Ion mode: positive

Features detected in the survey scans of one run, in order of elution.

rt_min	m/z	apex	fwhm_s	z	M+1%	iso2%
4.38	708.543	7.8e4	31	-	-	-
4.41	750.540	1.6e5	58	1	67	-
4.41	675.542	1.1e5	61	-	-	-
4.41	210.055	8.8e4	45	-	-	-
4.41	755.539	8.6e4	16	-	-	-
4.43	241.154	4.1e5	43	-	-	-
4.43	724.526	3.5e5	54	-	-	-
4.43	540.194	3.4e5	21	-	-	-
4.43	176.105	2.8e5	10	-	-	-
4.43	530.168	2.4e5	19	-	-	-
4.43	636.193	2.2e5	19	-	-	-
4.43	529.169	1.6e5	31	-	-	-
4.43	556.131	1.5e5	37	-	-	-
4.43	229.154	1.5e5	24	-	-	-
4.43	745.556	1.4e5	57	-	-	-
4.43	398.150	1.2e5	27	-	-	-
4.43	509.142	1.2e5	16	-	-	-
4.43	310.248	1.1e5	55	-	-	-
4.43	854.567	1.1e5	51	-	-	-
4.43	166.093	1.0e5	19	-	-	-
4.43	569.174	1.0e5	21	-	-	-
4.43	84.284	7.7e4	55	-	-	-
4.43	573.161	7.3e4	10	-	-	-
4.43	377.262	7.2e4	39	-	-	-
4.46	584.183	4.6e5	21	-	-	-
4.46	836.613	4.1e5	58	1	52	-
4.46	206.048	4.1e5	52	-	-	-
4.46	766.572	4.0e5	55	-	-	-
4.46	834.599	3.8e5	52	-	-	-
4.46	769.591	3.6e5	55	1	45	-
4.46	646.220	3.4e5	18	-	-	-
4.46	832.584	3.4e5	57	1	61	-
4.46	574.157	3.3e5	18	-	-	-
4.46	795.607	3.2e5	58	-	-	-
4.46	730.537	3.2e5	58	1	54	-
4.46	84.508	3.1e5	58	-	-	-
4.46	838.628	2.8e5	51	1	46	-
4.46	617.149	2.4e5	16	-	-	-
4.46	614.194	2.3e5	19	-	-	-
4.46	539.199	2.3e5	18	-	-	-
4.46	814.630	2.2e5	58	-	-	-
4.46	704.524	1.9e5	54	-	-	-
4.46	604.168	1.7e5	12	-	-	-
4.46	720.587	1.6e5	55	-	-	-
4.46	773.586	1.6e5	61	-	-	-
4.46	600.121	1.6e5	37	-	-	-
4.46	166.079	1.5e5	13	-	-	-
4.46	84.620	1.5e5	22	-	-	-
4.46	81.394	1.1e5	22	-	-	-
4.46	90.066	1.0e5	22	-	-	-
4.46	158.190	9.4e4	13	-	-	-
4.46	168.093	8.9e4	19	-	-	-
4.46	166.143	8.0e4	16	-	-	-
4.46	857.585	7.5e4	45	-	-	-
4.48	806.568	4.1e5	54	1	53	-
4.48	627.176	3.9e5	21	-	-	-
4.48	774.598	3.4e5	60	-	-	-
4.48	780.551	3.0e5	54	1	74	-
4.48	756.551	2.4e5	55	-	-	-
4.48	221.121	2.3e5	46	-	-	-
4.48	792.588	2.3e5	51	1	53	-
4.48	618.183	2.0e5	21	-	-	-
4.48	184.073	2.0e5	60	-	-	-
4.48	719.576	1.9e5	55	-	-	-
4.48	511.158	1.7e5	34	-	-	-
4.48	207.113	1.5e5	25	-	-	-
4.48	794.567	1.5e5	48	1	49	-
4.48	463.158	1.3e5	22	-	-	-
4.48	176.052	1.3e5	27	-	-	-
4.48	598.200	1.1e5	27	-	-	-
4.48	89.842	8.8e4	33	-	-	-
4.48	645.222	8.8e4	10	-	-	-
4.48	98.077	8.8e4	22	-	-	-
4.48	228.123	8.4e4	139	-	-	-
4.48	740.521	8.3e4	15	-	-	-
4.48	168.091	8.2e4	13	-	-	-
4.48	87.511	7.9e4	27	-	-	-
4.51	399.113	3.0e5	43	-	-	-
4.51	166.094	1.6e5	19	-	-	-
4.51	166.079	1.5e5	19	-	-	-
4.51	731.605	1.0e5	64	-	-	-
4.51	350.088	1.0e5	31	-	-	-
4.51	147.055	9.5e4	166	-	-	-
4.51	86.951	8.5e4	25	-	-	-
4.51	187.180	8.2e4	27	-	-	-
4.51	586.159	8.0e4	9	-	-	-
4.51	637.197	7.9e4	10	-	-	-
4.51	354.102	7.3e4	25	-	-	-
4.51	466.135	7.1e4	21	-	-	-
4.51	787.664	7.0e4	12	-	-	-
4.53	131.049	1.5e5	27	-	-	-
4.53	215.139	1.4e5	39	-	-	-
4.53	582.205	1.2e5	19	-	-	-
4.53	171.103	1.2e5	22	-	-	-
4.53	692.557	1.0e5	52	-	-	-
4.53	719.540	9.9e4	52	-	-	-
4.53	797.586	9.8e4	19	1	79	-
4.53	811.666	9.3e4	15	-	-	-
4.53	602.240	9.2e4	63	-	-	-
4.53	132.066	8.5e4	6	-	-	-
4.56	568.189	4.5e5	27	-	-	-
4.56	217.140	3.9e5	22	-	-	-
4.56	378.083	3.8e5	33	-	-	-
4.56	245.095	3.3e5	45	-	-	-
4.56	368.099	3.1e5	30	-	-	-
4.56	140.079	2.8e5	25	-	-	-
4.56	705.581	2.7e5	58	-	-	-
4.56	158.090	2.5e5	19	-	-	-
4.56	510.212	2.4e5	31	-	-	-
4.56	558.164	2.3e5	19	-	-	-
4.56	575.177	2.2e5	22	-	-	-
4.56	149.060	1.6e5	21	-	-	-
4.56	190.086	1.6e5	16	-	-	-
4.56	315.195	1.6e5	52	-	-	-
4.56	583.187	1.6e5	19	-	-	-
4.56	814.686	1.6e5	52	-	-	-
4.56	174.107	1.6e5	25	-	-	-
4.56	103.054	1.5e5	19	-	-	-
4.56	243.183	1.5e5	49	-	-	-
4.56	627.212	1.5e5	19	-	-	-
4.56	152.108	1.3e5	27	-	-	-
4.56	658.143	1.3e5	40	-	-	-
4.56	339.150	1.3e5	25	-	-	-
4.56	660.236	1.2e5	30	-	-	-
4.56	114.073	1.1e5	15	-	-	-
4.56	838.558	9.8e4	52	-	-	-
4.56	198.149	8.0e4	52	-	-	-
4.56	127.098	7.7e4	7	-	-	-
4.56	863.628	7.5e4	13	-	-	-
4.56	309.227	7.1e4	204	-	-	-
4.58	296.114	4.5e5	24	-	-	-
4.58	585.204	4.3e5	30	-	-	-
4.58	111.081	3.6e5	22	-	-	-
4.58	628.210	3.5e5	27	-	-	-
4.58	474.053	2.8e5	37	-	-	-
4.58	199.116	2.6e5	19	-	-	-
4.58	524.371	2.2e5	54	1	39	-
4.58	556.189	2.2e5	18	-	-	-
4.58	455.136	2.1e5	25	-	-	-
4.58	465.151	2.0e5	18	-	-	-
4.58	439.124	1.9e5	46	-	-	-
4.58	118.065	1.9e5	18	-	-	-
4.58	441.124	1.6e5	57	-	-	-
4.58	216.087	1.6e5	57	-	-	-
4.58	720.551	1.5e5	40	-	-	-
4.58	663.099	1.5e5	31	-	-	-
4.58	500.184	1.3e5	33	-	-	-
4.58	377.087	1.3e5	33	-	-	-
4.58	198.076	1.3e5	21	-	-	-
4.58	596.184	1.2e5	21	-	-	-
4.58	736.575	1.2e5	43	-	-	-
4.58	202.107	1.1e5	21	-	-	-
4.58	543.184	1.0e5	54	-	-	-
4.58	546.162	1.0e5	15	-	-	-
4.58	630.189	1.0e5	24	-	-	-
4.58	230.175	1.0e5	60	-	-	-
4.58	78.174	9.1e4	36	-	-	-
4.58	650.209	9.0e4	24	-	-	-
4.58	333.206	8.8e4	45	-	-	-
4.58	400.114	7.8e4	37	-	-	-
4.58	347.185	7.1e4	22	-	-	-
4.61	295.118	1.3e5	24	-	-	-
4.61	497.032	1.1e5	34	-	-	-
4.61	114.091	9.8e4	61	-	-	-
4.61	457.146	9.8e4	36	-	-	-
4.63	261.071	2.3e5	39	-	-	-
4.63	176.120	2.0e5	28	-	-	-
4.63	567.192	1.4e5	25	-	-	-
4.63	138.091	7.9e4	76	-	-	-
4.66	425.129	1.4e5	37	-	-	-
4.66	317.210	1.3e5	57	-	-	-
4.66	522.356	1.2e5	48	-	-	-
4.66	428.089	7.4e4	30	-	-	-
4.66	400.065	7.4e4	22	-	-	-
4.66	187.108	7.1e4	22	-	-	-
4.66	343.113	6.6e4	40	-	-	-
4.68	268.081	5.5e4	15	-	-	-
4.71	145.030	2.1e5	45	-	-	-
4.71	477.066	1.2e5	27	-	-	-
4.71	422.022	8.1e4	22	-	-	-
4.71	246.097	7.7e4	60	-	-	-
4.71	380.099	7.4e4	34	-	-	-
4.71	702.562	5.6e4	9	-	-	-
4.73	242.066	9.2e4	28	-	-	-
4.73	393.083	9.1e4	31	-	-	-
4.73	396.113	8.4e4	100	-	-	-
4.76	423.129	2.0e5	39	-	-	-
4.76	503.161	1.6e5	67	-	-	-
4.76	375.072	1.2e5	66	-	-	-
4.76	127.050	1.1e5	54	-	-	-
4.76	252.034	9.2e4	45	-	-	-
4.76	408.113	8.1e4	12	-	-	-
4.76	454.061	7.9e4	53	-	-	-
4.76	217.071	7.7e4	42	-	-	-
4.76	248.076	7.6e4	135	-	-	-
4.76	484.147	7.4e4	24	-	-	-
4.76	244.081	6.6e4	39	-	-	-
4.76	229.199	6.5e4	63	-	-	-
4.76	254.087	6.4e4	27	-	-	-
4.76	296.131	6.2e4	15	-	-	-
4.78	231.097	2.6e5	27	-	-	-
4.78	205.051	2.1e5	42	-	-	-
4.78	436.108	1.7e5	25	-	-	-
4.78	527.200	1.4e5	63	-	-	-
4.78	348.092	1.4e5	46	-	-	-
4.78	557.149	1.2e5	25	-	-	-
4.78	500.142	8.9e4	33	-	-	-
4.78	256.175	7.9e4	51	-	-	-
4.78	302.243	6.0e4	24	-	-	-
4.78	541.140	5.8e4	18	-	-	-
4.78	237.169	5.3e4	12	-	-	-
4.80	260.076	1.6e5	28	-	-	-
4.80	343.063	1.2e5	52	-	-	-
4.80	523.205	1.1e5	48	-	-	-
4.80	332.133	9.4e4	18	-	-	-
4.80	251.175	7.8e4	13	-	-	-
4.83	353.116	3.3e5	58	-	-	-
4.83	449.049	2.7e5	54	-	-	-
4.83	202.035	9.0e4	49	-	-	-
4.83	332.331	8.8e4	49	-	-	-
4.83	524.140	8.7e4	28	-	-	-
4.83	454.117	8.1e4	28	-	-	-
4.83	532.094	7.9e4	31	-	-	-
4.83	520.187	6.8e4	21	-	-	-
4.83	237.196	6.3e4	15	-	-	-
4.83	123.092	6.2e4	41	-	-	-
4.83	180.080	5.6e4	12	-	-	-
4.85	558.145	4.5e5	27	1	25	-
4.85	455.057	2.7e5	63	-	-	-
4.85	540.137	2.2e5	30	-	-	-
4.85	376.087	1.4e5	24	-	-	-
4.85	518.188	9.3e4	36	-	-	-
4.85	306.099	7.0e4	105	-	-	-
4.85	334.094	6.8e4	21	-	-	-
4.88	149.064	1.6e5	55	-	-	-
4.88	257.077	1.2e5	43	-	-	-
4.88	229.082	8.5e4	30	-	-	-
4.88	529.096	6.9e4	33	-	-	-
4.88	246.061	5.6e4	27	-	-	-
4.88	415.211	5.3e4	23	-	-	-
4.90	434.079	3.2e5	64	-	-	-
4.90	213.123	1.3e5	149	-	-	-
4.90	103.039	1.1e5	40	-	-	-
4.90	202.180	9.4e4	84	-	-	-
4.90	164.143	8.7e4	69	-	-	-
4.90	171.029	8.5e4	25	-	-	-
4.90	157.061	8.1e4	48	-	-	-
4.90	233.077	5.8e4	12	-	-	-
4.90	139.050	5.5e4	41	-	-	-
4.93	600.157	1.0e5	63	-	-	-
4.93	445.075	7.8e4	33	-	-	-
4.93	271.063	4.7e4	11	-	-	-
4.95	321.081	1.0e5	29	-	-	-
4.95	506.116	5.5e4	16	-	-	-
4.95	218.102	5.0e4	24	-	-	-
4.98	202.071	3.7e5	26	-	-	-
4.98	282.118	3.1e5	64	-	-	-
4.98	250.092	2.6e5	32	-	-	-
4.98	540.173	7.1e4	14	-	-	-
4.98	173.100	7.0e4	21	-	-	-
4.98	142.050	6.8e4	35	-	-	-
4.98	584.162	6.0e4	11	-	-	-
4.98	469.147	5.6e4	11	-	-	-
4.98	168.123	4.8e4	15	-	-	-
5.00	601.237	3.2e5	51	-	-	-
5.00	232.081	1.6e5	35	-	-	-
5.00	137.071	1.3e5	23	-	-	-
5.03	313.143	8.7e4	127	-	-	-
5.03	435.080	8.1e4	45	-	-	-
5.03	555.191	7.0e4	11	-	-	-
5.03	553.121	6.4e4	44	-	-	-
5.03	473.217	5.2e4	12	-	-	-
5.03	295.211	4.7e4	11	-	-	-
5.03	152.071	4.4e4	9	-	-	-
5.05	429.081	1.5e5	48	-	-	-
5.05	466.200	1.0e5	17	-	-	-
5.05	571.187	8.1e4	54	-	-	-
5.05	582.183	6.3e4	47	-	-	-
5.05	481.147	5.4e4	23	-	-	-
5.05	74.060	5.1e4	23	-	-	-
5.05	277.199	4.7e4	35	-	-	-
5.08	155.082	3.8e5	29	-	-	-
5.08	538.193	3.5e5	18	-	-	-
5.08	544.194	1.7e5	24	-	-	-
5.08	552.173	1.6e5	47	-	-	-
5.08	174.089	9.7e4	26	-	-	-
5.08	173.084	9.1e4	18	-	-	-
5.08	559.189	8.9e4	45	-	-	-
5.08	600.240	8.3e4	47	-	-	-
5.08	633.251	8.2e4	24	-	-	-
5.08	147.092	7.6e4	62	-	-	-
5.08	581.200	7.4e4	36	-	-	-
5.08	448.053	6.9e4	56	-	-	-
5.08	266.087	6.6e4	63	-	-	-
5.08	491.060	5.0e4	32	-	-	-
5.11	591.216	2.8e5	47	1	23	-
5.11	545.212	1.7e5	15	-	-	-
5.11	673.282	1.5e5	23	-	-	-
5.11	514.157	1.4e5	48	-	-	-
5.11	623.241	1.4e5	24	-	-	-
5.11	139.113	9.8e4	11	-	-	-
5.11	590.219	8.1e4	44	-	-	-
5.11	175.096	6.4e4	26	-	-	-
5.11	215.103	5.2e4	38	-	-	-
5.11	193.143	5.1e4	110	-	-	-
5.11	646.162	4.7e4	8	-	-	-
5.11	330.079	4.5e4	18	-	-	-
5.13	554.188	2.4e5	18	-	-	-
5.13	747.318	2.0e5	36	1	35	-
5.13	530.199	1.5e5	23	-	-	-
5.13	680.299	1.3e5	23	-	-	-
5.13	537.198	8.3e4	18	-	-	-
5.13	207.124	7.9e4	112	-	-	-
5.13	566.188	7.3e4	42	-	-	-
5.13	564.170	7.0e4	42	-	-	-
5.13	685.281	5.7e4	11	-	-	-
5.13	569.188	5.3e4	8	-	-	-
5.13	126.074	4.1e4	11	-	-	-
5.16	523.182	3.0e5	44	-	-	-
5.16	616.224	2.8e5	27	1	28	-
5.16	209.092	1.6e5	29	-	-	-
5.16	638.207	1.3e5	38	-	-	-
5.16	561.205	9.1e4	18	-	-	-
5.16	496.146	7.4e4	53	-	-	-
5.16	337.160	7.0e4	33	-	-	-
5.16	208.154	6.4e4	51	-	-	-
5.16	391.171	6.4e4	24	-	-	-
5.16	715.292	5.8e4	11	-	-	-
5.16	270.315	5.7e4	33	-	-	-
5.16	746.323	4.6e4	6	-	-	-
5.16	600.194	4.5e4	9	-	-	-
5.16	134.109	4.4e4	15	-	-	-
5.16	187.108	4.3e4	9	-	-	-
5.18	548.210	3.3e5	30	-	-	-
5.18	754.335	1.8e5	42	1	28	-
5.18	583.203	1.7e5	38	-	-	-
5.18	471.031	9.0e4	50	-	-	-
5.18	452.176	6.5e4	61	-	-	-
5.18	722.310	6.5e4	35	-	-	-
5.18	284.294	6.1e4	73	-	-	-
5.18	674.281	6.1e4	20	-	-	-
5.18	414.068	5.6e4	14	-	-	-
5.18	753.338	5.3e4	23	-	-	-
5.18	240.142	5.3e4	32	-	-	-
5.18	144.102	5.1e4	21	-	-	-
5.18	305.303	4.5e4	27	-	-	-
5.21	521.083	2.8e5	62	-	-	-
5.21	139.115	1.3e5	17	-	-	-
5.21	495.186	8.7e4	24	-	-	-
5.21	615.228	6.7e4	39	-	-	-
5.21	144.175	4.4e4	36	-	-	-
5.23	415.064	1.8e5	90	-	-	-
5.23	447.091	7.1e4	58	-	-	-
5.23	431.038	5.8e4	26	-	-	-
5.23	371.315	5.1e4	186	-	-	-
5.23	254.087	4.6e4	11	-	-	-
5.26	386.073	4.6e4	8	-	-	-
5.26	157.170	4.4e4	35	-	-	-
5.28	230.113	5.6e4	18	-	-	-
5.31	147.055	7.2e4	105	-	-	-
5.31	386.128	6.5e4	33	-	-	-
5.31	440.193	5.4e4	9	-	-	-
5.31	280.136	4.5e4	37	-	-	-
5.31	140.071	4.4e4	30	-	-	-
5.33	326.125	4.5e5	27	1	14	-
5.33	512.178	1.3e5	45	-	-	-
5.33	325.128	1.1e5	24	-	-	-
5.33	309.100	1.1e5	42	-	-	-
5.33	522.087	1.1e5	29	-	-	-
5.33	367.093	7.3e4	45	-	-	-
5.33	298.096	7.2e4	29	-	-	-
5.33	645.224	6.8e4	42	-	-	-
5.33	271.063	6.6e4	26	-	-	-
5.33	255.033	5.6e4	20	-	-	-
5.33	430.099	5.4e4	14	-	-	-
5.33	600.157	5.2e4	9	-	-	-
5.33	93.021	4.8e4	12	-	-	-
5.33	203.175	4.8e4	14	-	-	-
5.33	290.069	4.6e4	17	-	-	-
5.36	346.076	1.1e5	49	-	-	-
5.36	288.118	7.3e4	48	-	-	-
5.36	216.098	7.0e4	21	-	-	-
5.36	383.217	4.1e4	14	-	-	-
5.38	311.073	9.5e4	46	-	-	-
5.38	163.133	4.6e4	47	-	-	-
5.38	524.140	4.5e4	8	-	-	-
5.43	152.071	5.9e4	61	-	-	-
5.43	454.099	5.1e4	12	-	-	-
5.46	252.086	5.2e4	18	-	-	-
5.48	169.061	7.2e4	79	-	-	-
5.48	188.092	5.4e4	56	-	-	-
5.48	189.113	4.2e4	24	-	-	-
5.51	112.051	6.5e4	20	-	-	-
5.51	245.095	4.4e4	30	-	-	-
5.53	127.062	4.3e5	24	-	-	-
5.53	340.104	7.4e4	48	-	-	-
5.53	610.176	6.0e4	55	-	-	-
5.53	128.144	4.8e4	14	-	-	-
5.53	171.029	4.4e4	20	-	-	-
5.53	555.207	4.1e4	21	-	-	-
